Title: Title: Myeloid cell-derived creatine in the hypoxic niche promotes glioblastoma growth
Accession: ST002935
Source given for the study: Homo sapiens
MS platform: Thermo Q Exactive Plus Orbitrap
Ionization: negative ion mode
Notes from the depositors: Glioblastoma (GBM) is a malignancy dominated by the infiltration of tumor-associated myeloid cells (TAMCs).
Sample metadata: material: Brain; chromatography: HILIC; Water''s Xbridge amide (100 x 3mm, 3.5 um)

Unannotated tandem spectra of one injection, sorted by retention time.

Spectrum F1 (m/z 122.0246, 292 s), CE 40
57.9221 95
94.0298 375
103.0657 99
122.0245 999

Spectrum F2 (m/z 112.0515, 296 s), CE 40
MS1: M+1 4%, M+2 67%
68.9957 179
91.9267 8
112.0515 999

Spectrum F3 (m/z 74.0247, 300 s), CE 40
74.0247 999

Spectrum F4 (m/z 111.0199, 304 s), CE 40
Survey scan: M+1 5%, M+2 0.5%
53.2930 15
60.9284 18
101.2475 17
111.0198 999

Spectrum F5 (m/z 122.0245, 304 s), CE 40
50.1367 787
55.0846 740
67.6194 846
89.8518 962
94.0292 999

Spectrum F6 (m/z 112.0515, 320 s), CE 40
58.4701 11
59.7764 12
60.5937 12
66.3022 12
66.3111 16
66.3310 14
68.9957 143
69.8267 12
93.2154 14
106.1656 17
112.0515 999

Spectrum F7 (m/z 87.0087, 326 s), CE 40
72.9930 77
87.0086 999

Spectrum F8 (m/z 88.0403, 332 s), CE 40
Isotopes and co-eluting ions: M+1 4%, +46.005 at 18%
55.2541 11
88.0403 999

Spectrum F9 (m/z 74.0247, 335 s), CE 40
51.5281 12
74.0247 999

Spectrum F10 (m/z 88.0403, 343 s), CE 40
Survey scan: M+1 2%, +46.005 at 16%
71.0136 16
88.0403 999

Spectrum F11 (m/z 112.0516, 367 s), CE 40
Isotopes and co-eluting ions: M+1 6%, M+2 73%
68.9957 236
112.0515 999

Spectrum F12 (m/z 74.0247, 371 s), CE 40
70.7159 15
74.0247 999

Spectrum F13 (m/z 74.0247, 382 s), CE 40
65.1766 12
74.0247 999

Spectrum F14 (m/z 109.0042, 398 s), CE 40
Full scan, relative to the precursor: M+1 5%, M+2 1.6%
65.7522 810
73.3197 795
102.7087 999

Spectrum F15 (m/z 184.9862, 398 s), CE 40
78.5117 655
89.0239 999
125.0305 757
131.8185 704
132.6469 653
160.2760 761
172.7860 732

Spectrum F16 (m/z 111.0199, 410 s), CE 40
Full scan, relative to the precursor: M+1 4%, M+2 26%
58.8151 21
80.7037 25
80.7082 26
84.2490 22
111.0198 999

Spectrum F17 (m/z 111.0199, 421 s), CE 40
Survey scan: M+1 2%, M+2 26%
61.9759 22
72.9216 21
111.0198 999

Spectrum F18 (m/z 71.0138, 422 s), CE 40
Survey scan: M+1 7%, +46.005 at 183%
70.9461 246
71.0138 999

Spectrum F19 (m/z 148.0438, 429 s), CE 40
59.0136 999
71.0138 297
89.0244 202
100.0401 172
148.0434 233

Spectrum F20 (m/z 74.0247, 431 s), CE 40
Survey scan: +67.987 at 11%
74.0247 999

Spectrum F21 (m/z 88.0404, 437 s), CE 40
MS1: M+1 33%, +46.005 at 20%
64.8553 11
71.0138 178
74.2972 13
88.0403 999

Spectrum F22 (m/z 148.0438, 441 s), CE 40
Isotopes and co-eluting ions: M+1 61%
59.0136 999
67.9389 415
71.0136 621
78.9908 433
89.0241 604
100.0403 622

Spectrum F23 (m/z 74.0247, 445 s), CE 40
73.9964 10
74.0247 999

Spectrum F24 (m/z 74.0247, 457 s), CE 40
65.9874 6
74.0247 999

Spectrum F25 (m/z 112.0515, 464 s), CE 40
68.9957 305
112.0515 999

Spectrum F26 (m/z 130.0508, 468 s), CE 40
89.7789 999

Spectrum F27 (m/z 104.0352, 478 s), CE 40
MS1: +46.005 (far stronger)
57.0343 119
58.0377 262
59.0136 283
72.0090 745
72.9930 588
74.0247 999
75.0087 448
86.0327 209
102.0275 96
104.0352 700

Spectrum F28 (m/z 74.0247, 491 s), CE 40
60.0464 10
60.8248 10
64.8365 10
74.0247 999

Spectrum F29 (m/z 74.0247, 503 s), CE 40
59.0357 6
74.0247 999

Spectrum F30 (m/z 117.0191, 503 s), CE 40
117.0750 999
117.3723 12
